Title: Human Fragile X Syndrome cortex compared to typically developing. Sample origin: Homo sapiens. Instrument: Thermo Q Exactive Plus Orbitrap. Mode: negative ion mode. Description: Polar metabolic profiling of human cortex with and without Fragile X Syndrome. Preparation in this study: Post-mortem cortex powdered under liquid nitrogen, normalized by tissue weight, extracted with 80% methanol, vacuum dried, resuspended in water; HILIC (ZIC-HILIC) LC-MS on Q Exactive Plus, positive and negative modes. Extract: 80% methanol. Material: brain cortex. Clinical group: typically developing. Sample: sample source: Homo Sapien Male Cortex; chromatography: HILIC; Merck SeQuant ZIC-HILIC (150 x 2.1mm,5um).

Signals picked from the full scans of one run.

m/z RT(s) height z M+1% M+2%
89.023 365 2.0e7 - - -
199.072 365 5.8e5 1 9 -
130.086 367 3.4e6 - - -
192.033 367 2.3e6 - - -
93.033 367 1.4e6 - - -
144.029 367 3.4e5 - - -
166.053 368 7.2e5 - - -
129.018 370 5.2e5 1 7 -
146.045 371 1.9e6 - - -
945.874 371 1.1e6 1 25 9
102.055 371 5.3e5 - - -
89.023 373 1.9e7 - - -
106.040 373 1.2e6 - - -
126.904 373 4.3e5 - - -
94.979 374 2.6e6 - - -
129.018 375 5.2e5 - - -
189.040 377 1.9e6 1 8 2
126.986 377 4.5e5 - - -
126.904 377 4.5e5 - - -
124.990 380 1.1e7 1 2 4
94.979 380 2.8e6 - - -
102.055 380 5.1e5 1 6 -
76.969 381 9.1e5 - - -
89.023 383 1.8e7 - - -
112.050 383 2.1e6 - - -
189.087 386 4.2e5 1 11 -
243.062 386 9.2e5 1 11 2
102.055 393 5.4e5 - - -
112.050 394 1.8e6 - - -
89.023 396 1.5e7 - - -
173.007 396 5.6e5 - - -
116.071 397 6.6e6 1 6 1
166.053 397 6.1e5 - - -
151.025 399 3.7e7 1 6 1
325.042 399 6.4e5 1 12 -
89.023 400 1.5e7 - - -
108.019 402 7.0e5 - - -
152.022 402 5.9e5 - - -
89.023 404 1.3e7 - - -
152.995 404 1.4e6 1 4 -
89.023 410 1.2e7 - - -
282.085 410 1.6e6 1 11 -
219.098 410 7.6e5 - - -
191.019 410 3.7e5 - - -
227.103 410 3.6e5 1 11 4
129.018 412 4.8e5 - - -
114.055 413 3.0e6 1 7 -
76.969 413 9.9e5 - - -
145.061 413 6.3e5 - - -
89.023 416 9.9e6 - - -
204.087 416 5.2e5 1 10 -
179.055 417 1.0e6 1 11 5
383.123 419 7.6e5 1 22 4
259.130 419 7.4e5 1 14 3
245.114 419 7.0e5 - - -
180.066 420 1.0e7 1 10 -
202.048 420 5.1e5 - - -
175.072 422 1.5e6 1 6 -
216.099 422 9.2e5 1 9 -
354.032 422 6.2e5 - - -
149.045 422 5.0e5 - - -
265.074 422 6.6e5 1 9 -
401.157 422 3.6e5 1 19 4
333.013 422 3.3e5 - - -
89.023 423 1.6e7 - - -
112.050 423 1.7e6 - - -
105.018 423 1.1e6 1 4 -
102.055 423 5.4e5 - - -
151.060 425 2.5e6 1 6 1
311.116 425 6.3e5 1 12 4
246.110 425 5.4e5 1 12 -
283.069 426 8.2e5 - - -
89.023 427 9.7e6 - - -
205.082 430 1.4e6 - - -
383.114 432 9.9e5 1 14 -
241.094 432 3.5e5 - - -
172.957 433 6.5e5 - - -
295.084 433 4.9e5 1 12 4
154.946 433 3.4e5 - - -
89.023 439 1.2e7 - - -
166.053 439 5.4e5 - - -
75.007 439 3.4e5 - - -
128.034 440 3.4e5 - - -
135.029 443 1.4e7 1 5 1
664.119 443 6.1e5 1 27 -
75.007 443 3.7e5 - - -
239.004 444 3.8e5 1 3 6
94.979 445 2.5e6 - - -
323.079 445 1.1e6 1 13 -
572.081 445 4.2e5 1 18 -
89.023 446 1.3e7 - - -
367.105 448 4.2e5 - - -
102.055 451 7.4e5 - - -
413.072 451 3.3e5 1 15 3
167.020 452 1.1e7 1 6 1
245.043 452 7.8e6 1 6 2
335.050 452 1.7e6 1 10 1
114.055 452 3.4e5 - - -
89.023 453 1.1e7 - - -
106.040 455 4.8e5 - - -
145.061 456 3.3e5 - - -
173.008 458 1.7e6 - - -
369.121 458 8.3e5 1 18 -
325.095 458 6.3e5 1 11 3
252.055 458 3.7e5 1 10 -
129.018 458 3.5e5 - - -
232.094 458 3.8e5 - - -
161.056 459 4.2e5 - - -
106.040 461 5.1e5 - - -
203.053 461 3.4e5 1 8 -
181.071 462 9.5e6 1 6 1
142.998 465 4.5e5 - - -
89.023 467 1.2e7 - - -
102.055 467 5.8e5 1 5 -
101.023 467 4.2e5 - - -
230.067 467 4.1e5 - - -
355.105 467 5.9e5 1 14 3
88.039 468 5.7e5 - - -
189.087 468 4.4e5 - - -
290.088 468 8.1e5 1 14 2
371.137 469 3.1e6 1 14 3
370.140 469 8.1e5 - - -
217.048 471 7.3e6 1 6 36
399.131 471 2.0e6 - - -
116.071 471 9.5e5 - - -
142.998 471 7.4e5 - - -
285.046 471 5.4e5 1 8 4
89.023 472 1.0e7 - - -
102.055 472 4.7e5 - - -
398.135 473 5.6e5 - - -
130.061 474 7.3e5 - - -
119.034 474 7.0e5 1 5 -
101.023 474 4.8e5 - - -
162.838 474 4.7e5 - - -
145.013 474 4.0e5 - - -
87.007 474 3.8e5 - - -
308.099 475 4.5e6 1 12 2
247.040 475 2.0e6 1 8 2
209.066 475 1.2e6 1 9 -
429.142 475 6.0e5 1 17 4
288.120 475 5.7e5 1 16 -
129.018 475 5.0e5 1 7 -
89.023 477 1.2e7 - - -
275.054 477 1.6e6 1 9 33
226.996 478 3.8e6 - - -
118.050 478 2.5e6 1 4 -
228.993 478 1.4e6 1 7 -
191.067 478 8.4e5 1 6 -
76.969 478 8.3e5 - - -
427.126 478 5.5e5 1 17 -
160.841 478 5.2e5 - - -
239.077 478 3.5e5 1 10 -
195.810 479 8.1e5 - - -
99.007 479 6.0e5 1 7 -
78.958 479 3.4e5 - - -
154.061 481 8.6e6 1 7 -
197.807 481 1.0e6 - - -
199.804 481 5.2e5 - - -
132.867 481 3.9e5 - - -
242.080 481 2.1e6 1 8 2
292.072 481 1.1e6 1 8 32
171.006 482 4.0e6 1 3 -
215.032 482 3.0e6 1 9 36
346.056 482 2.0e6 - - -
231.098 482 1.3e6 1 10 2
256.096 482 1.1e6 1 10 -
197.021 482 9.7e5 1 6 -
218.078 482 4.4e5 - - -
230.013 482 4.4e5 - - -
397.116 482 4.1e5 1 14 -
226.012 482 3.8e5 - - -
88.039 484 2.2e7 - - -
202.072 484 1.0e6 - - -
318.096 484 1.1e6 - - -
112.050 487 1.8e6 - - -
89.023 488 1.2e7 - - -
208.985 488 5.4e5 - - -
387.165 488 1.7e6 1 13 2
142.998 489 1.5e6 - - -
353.090 489 6.9e5 1 11 -
165.040 491 6.6e6 1 5 -
127.050 491 1.1e6 - - -
89.042 491 9.0e5 - - -
130.061 492 7.8e6 1 5 1
283.114 493 9.2e5 1 9 1
116.070 494 8.2e5 - - -
367.105 494 7.6e5 1 15 3
218.067 495 5.0e6 1 9 -
112.050 495 2.3e6 1 5 12
76.969 495 8.4e5 - - -
144.066 495 5.1e5 - - -
88.039 497 2.6e7 - - -
211.082 498 3.9e5 - - -
195.050 499 2.7e7 1 7 1
146.064 499 2.4e6 1 11 -
106.040 499 5.8e5 - - -
298.113 499 5.0e5 1 11 -
382.104 499 4.5e5 - - -
325.125 499 4.3e5 1 14 -
109.040 499 4.1e5 - - -
